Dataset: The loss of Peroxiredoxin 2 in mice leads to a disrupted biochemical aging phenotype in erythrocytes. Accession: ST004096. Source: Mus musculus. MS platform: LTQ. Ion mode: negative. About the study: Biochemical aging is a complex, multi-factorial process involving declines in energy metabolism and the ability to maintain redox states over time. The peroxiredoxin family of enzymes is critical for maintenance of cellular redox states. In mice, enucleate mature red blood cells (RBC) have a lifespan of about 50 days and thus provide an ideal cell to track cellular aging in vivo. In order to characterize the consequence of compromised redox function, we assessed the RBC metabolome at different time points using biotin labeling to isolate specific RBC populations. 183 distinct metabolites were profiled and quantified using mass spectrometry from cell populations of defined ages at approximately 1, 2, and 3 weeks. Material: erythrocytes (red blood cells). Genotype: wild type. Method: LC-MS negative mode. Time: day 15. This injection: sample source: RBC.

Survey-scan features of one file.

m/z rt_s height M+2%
548.7 35 3.5e3 -
372.9 35 3.0e3 -
558.4 36 8.9e3 -
436.8 36 8.1e3 -
177.0 36 7.7e3 -
534.7 36 5.1e3 -
576.6 36 4.7e3 -
230.4 36 4.2e3 -
284.3 36 3.7e3 -
212.2 36 3.0e3 -
523.1 36 2.1e3 -
288.2 36 1.8e3 -
446.9 36 1.4e3 -
468.0 36 1.4e3 -
320.5 36 1.4e3 -
284.9 36 1.4e4 -
269.0 36 1.3e4 19
383.0 36 1.2e4 -
478.5 36 1.2e4 -
480.6 36 8.6e3 -
114.6 36 7.4e3 -
178.2 36 4.1e3 -
533.8 36 4.0e3 -
782.1 36 3.7e3 -
260.5 36 3.0e3 -
470.6 36 2.7e3 -
453.9 36 2.6e3 -
693.2 36 2.0e3 -
404.9 36 1.8e3 -
206.2 36 1.5e3 -
502.4 36 1.5e3 -
719.6 36 1.4e3 -
842.6 36 1.4e3 -
204.1 36 1.3e3 -
252.4 36 1.4e4 -
259.1 36 1.2e4 -
187.0 36 1.2e4 -
684.0 36 1.0e4 -
701.8 36 9.7e3 -
424.7 36 9.6e3 -
454.8 36 9.1e3 -
464.7 36 8.4e3 -
490.6 36 7.2e3 -
289.1 36 5.3e3 -
588.5 36 5.2e3 -
717.4 36 4.2e3 -
480.9 36 4.0e3 -
650.3 36 3.5e3 -
576.1 36 3.3e3 -
431.9 36 3.1e3 -
646.9 36 2.5e3 -
536.8 36 2.3e3 -
554.9 36 2.0e3 -
729.9 36 1.9e3 -
674.5 36 1.8e3 -
422.9 36 1.4e3 -
366.8 37 1.5e4 -
103.1 37 1.4e4 -
451.7 37 8.2e3 -
176.4 37 6.8e3 -
333.9 37 4.8e3 -
799.1 37 4.3e3 -
387.0 37 3.5e3 -
500.6 37 3.5e3 -
529.9 37 2.4e3 -
582.8 37 2.2e3 -
349.0 37 2.0e3 -
553.9 37 1.8e3 -
550.7 37 1.6e3 -
896.8 37 1.3e3 -
364.1 37 5.7e3 -
539.9 37 3.8e3 -
742.0 37 3.7e3 -
559.9 37 3.2e3 -
264.3 37 2.9e3 -
745.7 37 2.8e3 -
231.0 38 9.3e3 -
282.2 38 8.3e3 -
175.1 38 4.6e3 -
426.8 38 2.1e3 -
222.6 38 1.6e3 -
347.1 38 8.8e3 -
306.9 38 4.2e3 -
192.2 38 1.7e3 -
332.2 38 1.7e3 -
238.0 38 1.7e3 -
272.3 38 1.5e3 -
313.0 38 1.4e3 -
315.8 38 1.4e3 -
148.0 38 1.2e4 -
100.1 38 7.6e3 -
160.1 38 6.4e3 -
442.0 38 4.2e3 -
114.1 38 2.8e3 -
291.1 39 1.1e4 -
327.1 39 1.1e4 -
301.4 39 1.1e4 -
458.1 39 1.1e4 -
168.0 39 5.7e3 -
435.3 39 7.2e3 -
248.1 39 5.2e3 -
486.0 39 5.0e3 -
315.1 39 4.1e3 -
568.2 39 3.4e3 -
677.6 39 3.1e3 -
519.8 40 1.3e4 -
211.0 40 1.6e4 -
209.0 40 1.5e4 -
262.9 41 1.5e4 -
523.9 41 1.5e4 -
159.1 41 1.3e4 -
802.0 41 1.2e4 -
242.9 41 1.1e4 -
282.1 41 1.1e4 -
525.6 41 1.0e4 -
795.6 41 8.2e3 -
392.7 41 1.6e4 -
444.8 41 1.5e4 -
896.4 41 1.4e4 -
624.1 41 1.4e4 -
742.1 41 1.4e4 -
240.8 41 1.4e4 -
676.2 41 1.4e4 -
334.0 41 1.3e4 -
625.7 41 1.3e4 -
617.2 41 1.3e4 -
872.4 41 1.3e4 -
771.3 41 1.2e4 -
294.7 41 1.1e4 -
846.0 41 1.1e4 -
747.2 41 1.1e4 -
131.2 41 1.0e4 -
108.2 41 1.0e4 -
358.4 41 9.1e3 -
416.0 41 9.1e3 -
342.7 41 8.3e3 -
675.3 41 1.5e4 -
631.6 41 1.5e4 -
541.5 41 1.5e4 -
626.5 41 1.5e4 -
815.0 41 1.4e4 -
716.7 41 1.4e4 -
438.5 41 1.4e4 -
686.8 41 1.4e4 -
147.1 41 1.4e4 -
528.3 41 1.3e4 -
214.2 41 1.3e4 -
431.9 41 1.2e4 -
715.5 41 1.1e4 -
881.8 41 1.0e4 -
116.1 41 1.0e4 -
298.9 41 1.0e4 -
917.1 41 9.9e3 -
196.8 41 8.6e3 -
258.8 41 8.0e3 -
598.1 42 1.5e4 -
628.7 42 1.5e4 -
612.8 42 1.5e4 -
637.2 42 1.5e4 -
729.7 42 1.4e4 -
835.0 42 1.3e4 -
895.6 42 1.3e4 -
752.7 42 1.3e4 -
644.7 42 1.3e4 -
718.0 42 1.2e4 -
722.5 42 1.2e4 -
939.5 42 1.2e4 -
782.9 42 1.2e4 -
351.7 42 1.1e4 -
698.6 42 1.1e4 -
706.1 42 1.1e4 -
367.9 42 1.1e4 -
773.1 42 1.1e4 -
774.0 42 1.0e4 -
879.8 42 9.2e3 -
825.3 42 9.0e3 -
360.0 42 8.3e3 -
858.3 42 7.4e3 -
725.5 42 1.5e4 -
716.2 42 1.5e4 -
468.0 42 1.5e4 -
735.0 42 1.5e4 -
805.3 42 1.4e4 -
870.6 42 1.4e4 -
822.2 42 1.4e4 -
807.1 42 1.3e4 -
898.1 42 1.3e4 -
704.2 42 1.2e4 -
825.6 42 1.2e4 -
767.5 42 1.2e4 -
914.0 42 1.1e4 -
707.2 42 1.1e4 -
731.3 42 1.0e4 -
772.0 42 9.2e3 -
419.0 42 9.0e3 -
563.1 43 1.6e4 -
330.7 43 1.5e4 -
705.1 43 1.5e4 -
710.6 43 1.4e4 -
572.8 43 1.4e4 -
274.0 43 1.4e4 -
520.7 43 1.3e4 -
801.1 43 1.3e4 -
864.6 43 1.3e4 -
670.6 43 1.3e4 -
450.8 43 1.3e4 -
753.7 43 1.2e4 -
846.7 43 1.2e4 -
813.0 43 1.2e4 -
851.1 43 1.2e4 -
605.8 43 1.1e4 -
827.6 43 1.1e4 -
168.1 43 1.1e4 -
947.4 43 1.1e4 -
601.9 43 1.0e4 -
746.7 43 9.9e3 -
884.0 43 9.7e3 -
389.7 43 9.6e3 -
792.2 43 9.3e3 -
730.1 43 9.3e3 -
770.4 43 9.3e3 -
618.6 43 8.9e3 -
208.1 43 8.7e3 -
117.2 43 8.7e3 -
886.6 43 8.1e3 -
467.0 43 7.6e3 -
281.4 43 7.5e3 -
606.9 43 1.5e4 -
677.9 43 1.5e4 -
859.1 43 1.5e4 -
513.7 43 1.5e4 -
272.1 43 1.4e4 -
312.2 43 1.4e4 -
742.5 43 1.3e4 -
582.2 43 1.3e4 -
678.7 43 1.3e4 -
843.9 43 1.1e4 -
845.6 43 1.1e4 -
850.0 43 9.7e3 -
734.7 43 9.2e3 -
832.7 43 6.4e3 -
413.9 43 1.5e4 -
288.0 43 1.4e4 -
755.8 43 1.3e4 -
632.5 43 1.3e4 -
769.1 43 1.3e4 -
760.7 43 1.2e4 -
648.8 43 1.2e4 -
630.5 43 1.1e4 -
689.4 43 1.1e4 -
563.8 43 1.1e4 -
693.8 43 1.1e4 -
729.1 43 1.0e4 -
662.0 43 9.0e3 -
683.9 43 8.9e3 -
776.1 43 8.8e3 -
250.2 43 7.5e3 -
446.7 43 7.5e3 -
657.7 44 1.5e4 -
756.6 44 1.4e4 -
680.2 44 1.3e4 -
137.1 44 1.3e4 -
550.6 44 1.1e4 -
477.0 44 1.1e4 -
871.1 44 1.0e4 -
655.1 44 7.9e3 -
420.6 44 7.8e3 -
262.0 44 7.0e3 -
427.0 44 5.3e3 -
465.9 44 1.1e4 -
341.0 44 7.6e3 -
200.1 44 6.2e3 -
552.7 45 1.4e4 -
365.9 45 7.5e3 -
427.8 45 1.3e4 -
174.9 45 8.0e3 -
290.1 45 6.9e3 -
439.1 45 6.5e3 -
249.1 45 5.1e3 -
243.2 45 3.5e3 -
220.2 45 3.3e3 -
152.9 46 1.5e4 -
214.1 46 7.8e3 -
108.1 46 6.6e3 -
257.1 46 6.2e3 -
172.3 46 4.0e3 -
316.0 46 3.2e3 -
142.2 46 2.3e3 -
154.1 46 1.3e4 -
393.1 46 6.2e3 -
209.1 46 2.5e3 -
237.4 46 1.6e3 -
377.1 47 7.8e3 -
401.0 47 5.0e3 -
342.9 47 2.0e3 -
271.2 47 1.9e3 -
358.2 47 1.8e3 -
114.2 47 8.4e3 -
140.2 47 4.3e3 -
194.2 47 1.6e3 -
133.1 48 1.0e4 -
120.3 48 3.7e3 -
305.2 48 3.1e3 -
253.2 48 7.1e3 -
267.2 49 2.3e3 -
227.3 49 9.0e3 -
311.9 49 8.6e3 -
273.9 49 4.2e3 -
276.0 49 2.0e3 -
247.0 49 1.9e3 -
264.2 49 1.4e3 -
175.0 50 8.5e3 -
260.1 50 2.0e3 -
316.9 50 2.1e3 -
342.1 51 1.6e3 -
360.2 51 1.8e3 -
220.1 52 1.5e3 -
242.4 52 1.3e3 -
341.2 52 6.2e3 -
321.9 52 1.5e3 -
643.1 53 4.0e3 26
558.1 53 2.4e3 15
310.2 53 1.7e3 -
328.3 53 2.2e3 -
326.1 53 2.0e3 -
327.2 54 1.6e3 -
270.3 54 1.5e3 -
665.2 55 2.4e3 -
543.9 55 2.3e3 -
301.1 56 2.2e3 -
156.2 56 2.5e3 -
328.9 57 1.5e3 -
536.2 57 1.3e3 -
263.9 57 5.2e3 -
224.1 57 3.1e3 -
216.5 57 2.5e3 -
265.0 57 1.9e3 -
263.1 58 1.5e3 -
295.2 58 1.5e3 -
218.2 58 1.4e3 -
144.3 59 3.6e3 -
316.4 59 1.8e3 -
189.0 60 5.4e3 -
344.3 60 1.4e3 -
126.1 61 1.7e3 -
156.4 62 3.1e3 -
320.3 62 2.9e3 -
200.2 63 3.0e3 -
216.4 63 1.8e3 -
224.1 63 3.5e3 -
434.1 63 2.8e3 -
218.4 63 1.3e3 -
328.7 64 2.2e3 -
350.7 64 1.5e3 -
216.1 65 1.4e3 -
662.9 66 1.4e3 -
247.0 66 1.5e3 -
167.1 67 6.7e3 -
325.1 67 4.4e3 -
212.1 67 3.8e3 -
302.2 67 3.1e3 -
217.0 67 2.2e3 -
631.0 67 1.4e3 -
302.9 67 1.5e4 9
196.2 67 4.3e3 -
120.3 67 3.0e3 -
341.1 67 2.2e3 -
338.1 68 3.9e3 -
235.0 68 3.8e3 -
423.0 68 2.1e3 -
251.0 68 1.5e3 -
298.9 68 1.4e3 -
148.2 68 6.3e3 -
264.3 69 1.3e3 -
360.2 70 1.6e3 -
187.1 70 7.8e3 -
312.4 70 1.3e3 -
239.1 71 2.0e3 -
316.7 71 1.7e3 -
260.6 71 1.7e3 -
378.1 72 1.9e3 -
330.6 73 1.7e3 -
320.3 74 3.9e3 -
513.3 74 1.3e3 -
144.3 74 3.6e3 -
244.8 74 2.7e3 -
278.2 74 1.3e3 -
328.5 74 1.6e3 -
293.1 75 1.7e3 -
748.2 75 1.6e3 -
566.1 76 2.7e3 14
160.2 76 1.4e3 -
326.1 76 2.4e3 -
355.1 76 1.8e3 -
351.8 76 1.5e3 -
442.3 76 1.4e3 -
229.9 77 1.4e4 -
229.2 77 7.0e3 -
181.1 77 3.1e3 -
359.1 77 1.9e3 -
